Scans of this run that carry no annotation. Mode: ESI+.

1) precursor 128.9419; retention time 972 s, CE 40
62.9820(100)
84.9640(18)
97.0141(12)

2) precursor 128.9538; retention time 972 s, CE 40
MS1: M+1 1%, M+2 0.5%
62.9821(17)
81.8907(1)
84.9639(2)
128.9539(100)

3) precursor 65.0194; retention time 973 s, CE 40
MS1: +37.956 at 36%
52.1671(84)
52.2299(82)
53.8235(90)
54.4948(100)
56.6011(88)
58.9564(83)
59.6920(84)
60.0842(97)
61.6371(95)
61.7316(93)

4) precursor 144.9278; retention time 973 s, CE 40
77.2213(24)
121.9663(44)
127.4739(25)
137.6609(22)
144.9281(100)

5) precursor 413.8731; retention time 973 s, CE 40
128.9538(100)

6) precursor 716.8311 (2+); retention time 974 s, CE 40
128.9539(100)
340.8835(7)
446.8481(31)
486.8402(49)
499.8294(17)
870.7057(18)

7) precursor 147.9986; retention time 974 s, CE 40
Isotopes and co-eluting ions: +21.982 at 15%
53.9807(19)
62.9820(56)
65.0388(37)
121.0287(100)
121.0394(29)

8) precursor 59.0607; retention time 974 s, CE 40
59.0607(100)

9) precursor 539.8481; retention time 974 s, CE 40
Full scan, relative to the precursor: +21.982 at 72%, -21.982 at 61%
128.9538(100)
304.2088(6)
446.8479(14)

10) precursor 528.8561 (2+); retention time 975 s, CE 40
128.9539(100)
340.8830(5)
342.8874(7)
413.8622(12)
658.7802(10)
698.7709(13)

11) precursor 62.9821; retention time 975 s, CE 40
53.5836(5)
62.9821(100)

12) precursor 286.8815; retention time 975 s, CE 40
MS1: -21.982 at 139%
186.9124(100)
204.9232(11)
286.8816(68)

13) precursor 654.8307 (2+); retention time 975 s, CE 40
128.9539(100)
340.8827(8)
446.8477(34)
486.8405(60)
499.8294(5)
870.7049(17)

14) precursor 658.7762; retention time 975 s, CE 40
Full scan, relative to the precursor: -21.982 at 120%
128.9539(100)
658.7767(26)

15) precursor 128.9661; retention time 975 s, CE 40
62.9821(100)
84.9639(13)
98.0464(10)

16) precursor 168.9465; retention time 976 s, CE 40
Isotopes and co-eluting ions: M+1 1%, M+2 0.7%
128.9539(100)

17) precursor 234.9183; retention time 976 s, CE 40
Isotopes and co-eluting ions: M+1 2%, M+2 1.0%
128.9539(100)

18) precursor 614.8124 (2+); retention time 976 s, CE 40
128.9539(100)
552.8121(52)
976.6745(7)

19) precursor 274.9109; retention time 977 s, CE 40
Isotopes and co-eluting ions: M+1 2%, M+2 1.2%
128.9539(100)
234.9184(6)
274.9108(5)

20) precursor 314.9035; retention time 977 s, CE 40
128.9539(100)
234.9185(10)
274.9109(25)
314.9035(13)

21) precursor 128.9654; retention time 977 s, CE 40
62.9822(100)
73.9004(11)
94.9605(12)

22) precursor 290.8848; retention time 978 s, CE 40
128.9540(11)
144.9279(100)
290.8850(6)

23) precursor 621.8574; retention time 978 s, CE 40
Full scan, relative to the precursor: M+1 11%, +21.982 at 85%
62.9822(6)
128.9540(100)
227.9030(5)
413.8623(31)

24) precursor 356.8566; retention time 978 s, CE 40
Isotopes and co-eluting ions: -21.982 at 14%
128.9539(22)
144.9279(100)
250.8920(7)
356.8567(18)

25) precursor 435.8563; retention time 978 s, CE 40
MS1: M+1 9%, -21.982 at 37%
128.9539(100)

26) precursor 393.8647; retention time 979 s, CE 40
128.9539(100)

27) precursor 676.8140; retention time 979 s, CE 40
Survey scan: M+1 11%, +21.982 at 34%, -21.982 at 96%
128.9539(100)
552.8129(37)

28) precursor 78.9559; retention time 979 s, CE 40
61.0110(43)
63.9981(100)
78.9558(69)

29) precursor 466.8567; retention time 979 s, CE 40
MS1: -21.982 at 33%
62.9821(5)
128.9539(100)

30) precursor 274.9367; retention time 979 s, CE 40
128.9539(100)
234.9184(6)

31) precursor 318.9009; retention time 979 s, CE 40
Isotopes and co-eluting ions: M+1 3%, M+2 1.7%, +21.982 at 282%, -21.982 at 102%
128.9539(100)
234.9188(5)
274.9110(26)

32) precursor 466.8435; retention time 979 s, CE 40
62.9821(5)
128.9539(100)

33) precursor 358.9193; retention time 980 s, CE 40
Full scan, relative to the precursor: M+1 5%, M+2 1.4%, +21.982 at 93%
128.9539(100)
234.9184(28)
340.8831(14)

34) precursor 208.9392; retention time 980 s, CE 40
128.9539(100)

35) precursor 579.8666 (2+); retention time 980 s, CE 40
120.5285(4)
128.9539(100)
229.4007(5)
304.2137(11)
393.8647(18)
612.8768(4)
658.7775(25)
743.4381(4)

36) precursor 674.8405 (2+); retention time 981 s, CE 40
128.9538(100)
144.9279(73)
446.8477(11)
466.8433(56)
467.3448(6)
764.7410(16)
822.7431(7)
870.7097(6)

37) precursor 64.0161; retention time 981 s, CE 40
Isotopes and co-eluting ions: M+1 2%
50.2885(90)
50.5433(88)
52.1691(81)
52.2187(88)
56.6883(90)
56.8664(100)
57.5385(85)
59.1868(95)
59.3847(79)
60.1007(97)

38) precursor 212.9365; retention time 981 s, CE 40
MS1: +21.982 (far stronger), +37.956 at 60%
128.9539(100)

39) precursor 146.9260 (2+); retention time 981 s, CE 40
52.6254(15)
57.0388(14)
65.3736(15)
146.9258(100)
186.5152(17)
228.0185(27)
286.5918(21)

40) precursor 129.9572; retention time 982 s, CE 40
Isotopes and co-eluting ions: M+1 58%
62.9821(16)
63.9850(3)
109.0811(3)
129.9573(100)

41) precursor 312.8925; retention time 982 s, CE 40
91.0545(100)
128.9538(7)
144.9279(57)
149.0239(41)
250.8927(20)

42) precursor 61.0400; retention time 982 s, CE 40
61.0400(100)

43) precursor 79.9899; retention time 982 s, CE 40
53.0394(89)
62.3767(85)
66.1039(85)
76.4957(99)
77.4111(100)

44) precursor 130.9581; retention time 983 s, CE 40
51.7985(3)
62.9820(20)
67.4378(2)
70.8763(2)
75.4156(3)
98.7879(2)
114.8025(2)
123.2615(2)
130.9581(100)

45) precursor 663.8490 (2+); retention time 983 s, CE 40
98.9193(9)
106.3063(9)
128.9540(100)
446.8481(85)
492.5593(8)
764.7377(19)
781.7500(11)
1148.3395(10)

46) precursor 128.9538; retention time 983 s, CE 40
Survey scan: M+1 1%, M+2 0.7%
61.1335(4)
62.9820(16)
92.5116(4)
107.0631(3)
128.9539(100)

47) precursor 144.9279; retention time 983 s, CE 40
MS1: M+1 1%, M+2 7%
64.3455(8)
64.8388(8)
106.0066(7)
140.6442(8)
144.9278(100)

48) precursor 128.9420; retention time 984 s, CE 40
62.9821(100)
84.9639(11)

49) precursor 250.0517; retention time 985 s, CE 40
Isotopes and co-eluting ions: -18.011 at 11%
128.9541(8)
144.9279(100)
160.9675(9)
250.0516(27)

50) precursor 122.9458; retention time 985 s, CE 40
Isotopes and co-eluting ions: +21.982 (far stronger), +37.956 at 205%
51.9510(43)
78.9558(100)
81.0699(97)
100.0244(76)

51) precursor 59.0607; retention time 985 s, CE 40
59.0608(100)

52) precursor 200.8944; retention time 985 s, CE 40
144.9278(49)
160.9018(100)

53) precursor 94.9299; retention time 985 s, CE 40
55.0547(23)
67.0546(40)
68.0499(32)
94.9299(100)

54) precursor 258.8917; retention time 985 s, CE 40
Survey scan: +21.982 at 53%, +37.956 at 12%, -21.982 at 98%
57.0362(22)
60.5067(25)
71.3734(22)
258.8904(100)

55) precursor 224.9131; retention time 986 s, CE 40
93.0703(4)
94.0737(4)
144.9279(100)
166.0587(4)

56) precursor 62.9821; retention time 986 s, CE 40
54.9052(6)
62.9821(100)

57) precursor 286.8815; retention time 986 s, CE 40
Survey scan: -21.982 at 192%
186.9124(100)
204.9231(14)
286.8816(66)

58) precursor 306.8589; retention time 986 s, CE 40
144.9279(29)
160.9019(100)
306.8582(5)

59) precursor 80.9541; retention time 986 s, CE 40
61.0594(14)
79.0545(44)
80.9540(100)

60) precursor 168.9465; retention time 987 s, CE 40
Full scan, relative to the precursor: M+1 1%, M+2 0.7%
128.9539(100)

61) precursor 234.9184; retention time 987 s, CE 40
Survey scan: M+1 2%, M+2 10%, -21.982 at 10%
128.9539(100)

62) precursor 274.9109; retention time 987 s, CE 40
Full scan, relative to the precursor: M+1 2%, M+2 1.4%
128.9539(100)
234.9183(6)
274.9114(5)

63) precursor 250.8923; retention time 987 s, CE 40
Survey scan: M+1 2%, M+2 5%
128.9539(8)
144.9279(100)

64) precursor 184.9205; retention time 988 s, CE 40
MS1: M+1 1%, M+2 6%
128.9539(15)
144.9279(100)

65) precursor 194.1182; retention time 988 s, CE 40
71.0732(4)
72.0811(26)
98.9846(15)
123.0116(13)
135.0446(8)
158.9613(53)
176.9718(100)
194.1161(9)

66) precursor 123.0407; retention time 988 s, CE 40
72.0245(41)
76.0530(33)
78.9559(51)
81.0701(60)
82.0143(61)
100.0247(100)

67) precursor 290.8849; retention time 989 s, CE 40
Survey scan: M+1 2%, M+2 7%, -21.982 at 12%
128.9539(11)
144.9279(100)
290.8842(6)

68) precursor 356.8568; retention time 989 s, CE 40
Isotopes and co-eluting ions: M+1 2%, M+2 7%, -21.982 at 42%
128.9539(19)
144.9280(100)
250.8923(8)
356.8570(18)

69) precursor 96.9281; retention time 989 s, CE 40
82.1002(18)
96.9280(100)

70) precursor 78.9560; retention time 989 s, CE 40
57.8980(7)
63.9980(9)
68.6744(6)
78.9559(100)

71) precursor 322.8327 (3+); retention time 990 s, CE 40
144.9279(7)
160.9020(100)
176.8759(93)
322.8327(12)

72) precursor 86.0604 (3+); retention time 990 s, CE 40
54.6050(3)
58.0655(6)
65.4666(4)
86.0603(100)
88.3885(3)
107.9179(4)

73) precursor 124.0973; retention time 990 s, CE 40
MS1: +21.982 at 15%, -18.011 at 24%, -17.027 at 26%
112.0399(100)

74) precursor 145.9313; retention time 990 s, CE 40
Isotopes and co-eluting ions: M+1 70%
59.3874(96)
60.2124(93)
70.4297(93)
82.2434(94)
83.0697(83)
85.8617(83)
88.4786(97)
93.9570(93)
115.3786(100)

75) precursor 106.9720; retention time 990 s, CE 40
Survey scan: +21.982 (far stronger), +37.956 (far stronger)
62.9821(100)
79.0547(13)
91.0548(27)

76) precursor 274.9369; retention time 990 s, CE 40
128.9539(100)
234.9185(5)

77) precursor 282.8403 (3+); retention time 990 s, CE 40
160.9020(81)
176.8759(100)

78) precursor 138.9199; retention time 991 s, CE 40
70.0656(22)
98.0965(43)
111.0919(100)

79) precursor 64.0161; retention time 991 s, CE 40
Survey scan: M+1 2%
56.7965(96)
57.1250(100)

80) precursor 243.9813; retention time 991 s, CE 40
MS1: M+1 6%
91.0544(12)
132.0443(9)
141.0914(17)
144.9285(11)
198.1109(9)
202.9257(16)
243.9814(100)

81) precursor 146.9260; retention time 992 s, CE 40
116.9523(18)
123.9652(23)
141.8979(16)
146.9256(100)

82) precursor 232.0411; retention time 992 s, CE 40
51.0068(32)
160.9672(100)
214.0857(37)
229.2394(38)
232.0414(52)

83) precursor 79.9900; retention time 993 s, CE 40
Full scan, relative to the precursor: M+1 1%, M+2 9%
50.7891(87)
56.1665(100)
57.0340(96)

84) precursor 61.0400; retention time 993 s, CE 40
50.5313(2)
61.0400(100)

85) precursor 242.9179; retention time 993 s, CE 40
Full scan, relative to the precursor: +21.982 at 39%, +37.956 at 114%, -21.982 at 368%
144.9280(13)
224.9073(98)
229.1308(8)
242.9174(100)

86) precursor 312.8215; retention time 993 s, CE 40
91.0545(100)
144.9279(7)
149.0238(37)
193.1341(5)
194.8993(15)
210.8732(4)
312.8216(33)

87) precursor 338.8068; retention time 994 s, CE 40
160.9017(23)
176.8758(100)

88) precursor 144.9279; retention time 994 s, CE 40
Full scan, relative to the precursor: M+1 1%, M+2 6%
90.9005(18)
120.8756(18)
144.9273(100)

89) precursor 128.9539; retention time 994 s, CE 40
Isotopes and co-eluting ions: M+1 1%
62.9821(12)
111.1454(4)
128.9539(100)

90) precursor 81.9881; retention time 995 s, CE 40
59.1084(79)
60.2991(78)
77.0106(100)

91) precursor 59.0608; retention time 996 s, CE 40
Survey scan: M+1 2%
59.0608(100)

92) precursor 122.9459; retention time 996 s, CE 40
81.0701(71)
100.0242(100)

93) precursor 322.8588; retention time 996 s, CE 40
144.9276(7)
160.9018(100)
176.8758(85)
216.8680(5)

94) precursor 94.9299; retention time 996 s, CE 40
55.0939(6)
57.4112(6)
61.2295(6)
62.0164(6)
94.9299(100)

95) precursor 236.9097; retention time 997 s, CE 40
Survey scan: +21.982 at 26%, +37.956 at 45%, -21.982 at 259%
50.0017(17)
125.0716(27)
178.8733(22)
218.9417(30)
236.9127(100)

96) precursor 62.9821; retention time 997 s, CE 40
52.1879(15)
62.9820(100)

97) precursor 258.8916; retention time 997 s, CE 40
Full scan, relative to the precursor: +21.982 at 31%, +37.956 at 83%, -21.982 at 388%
159.8609(54)
160.9016(100)
235.9640(64)
258.8921(97)

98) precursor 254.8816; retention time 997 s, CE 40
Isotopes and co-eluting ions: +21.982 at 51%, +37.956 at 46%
59.2364(37)
69.4982(36)
85.6083(41)
102.0859(37)
228.6908(40)
236.9394(100)
254.8822(89)

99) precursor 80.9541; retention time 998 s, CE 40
79.0544(100)
80.9541(82)

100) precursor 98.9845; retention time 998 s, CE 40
56.9760(3)
76.0914(3)
81.0449(4)
82.0288(7)
98.9845(100)

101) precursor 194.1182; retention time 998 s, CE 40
71.0732(4)
72.0811(27)
98.9845(18)
123.0114(10)
135.0445(5)
158.9612(52)
176.9718(100)
194.1159(7)

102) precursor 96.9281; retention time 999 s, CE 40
96.9282(100)
97.0290(12)
97.0400(13)
97.0649(15)
97.0764(64)

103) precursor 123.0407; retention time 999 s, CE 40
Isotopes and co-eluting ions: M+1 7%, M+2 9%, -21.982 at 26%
81.0700(57)
82.0137(50)
95.0857(38)
100.0243(100)
118.0356(36)

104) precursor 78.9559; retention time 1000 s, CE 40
52.9119(7)
54.1165(8)
61.0111(17)
62.0190(8)
63.9980(80)
76.6324(8)
78.9558(100)

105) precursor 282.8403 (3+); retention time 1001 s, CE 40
160.9018(87)
176.8758(100)
218.9496(5)
236.9604(6)
259.9778(6)
282.8410(5)

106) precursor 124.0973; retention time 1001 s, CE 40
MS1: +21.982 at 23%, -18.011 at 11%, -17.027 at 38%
101.0255(100)

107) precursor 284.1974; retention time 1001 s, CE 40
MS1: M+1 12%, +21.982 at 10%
78.9561(30)
78.9785(29)
160.9019(37)
162.8996(72)
178.8737(100)
207.8582(28)
224.2466(31)
239.1394(40)

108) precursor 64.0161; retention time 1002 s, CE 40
63.5407(100)

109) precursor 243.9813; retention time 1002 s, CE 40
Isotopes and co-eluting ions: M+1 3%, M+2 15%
55.0546(6)
88.0391(7)
91.0546(8)
131.0859(13)
141.0914(12)
187.0116(6)
216.1396(6)
243.9814(100)

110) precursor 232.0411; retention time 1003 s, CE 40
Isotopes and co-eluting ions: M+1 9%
71.0742(45)
72.1066(50)
160.9679(100)
232.0395(72)

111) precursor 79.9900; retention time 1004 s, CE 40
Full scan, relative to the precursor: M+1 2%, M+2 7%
52.8762(98)
62.8704(100)
70.2695(99)

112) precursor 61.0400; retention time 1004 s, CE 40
60.1173(1)
61.0400(100)

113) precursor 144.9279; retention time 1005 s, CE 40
121.9663(33)
122.8664(19)
144.9278(100)

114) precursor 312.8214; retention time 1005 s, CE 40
91.0545(100)
149.0238(34)
193.1342(6)
194.8992(24)
210.8737(6)
312.8215(49)

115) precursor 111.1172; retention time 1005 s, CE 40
55.0544(4)
63.0162(4)
70.0654(100)
71.0691(4)
96.0680(5)

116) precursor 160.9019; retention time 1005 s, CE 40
78.9308(2)
94.9906(2)
105.0703(3)
119.9580(3)
133.0653(5)
160.9018(100)

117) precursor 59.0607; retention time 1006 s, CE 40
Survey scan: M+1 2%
52.9594(1)
59.0607(100)

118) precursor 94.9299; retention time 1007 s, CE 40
67.0546(27)
94.9298(100)

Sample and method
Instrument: Thermo Q Exactive HF-X Orbitrap
Sample: run type: pooled QC; method: positive ion data-dependent MS/MS; material: Blood (serum); chromatography: HILIC; SeQuant ZIC- pHILIC (150 x 2.1mm,5um)
Study: Aromatic Microbial Metabolite Hippuric Acid Potentiates Pro-Inflammatory Responses in Macrophages through TLR-MyD88 Signaling and Lipid Remodeling - Non-targeted metabolomics of C57BL/6 mice infected with Escherichia coli
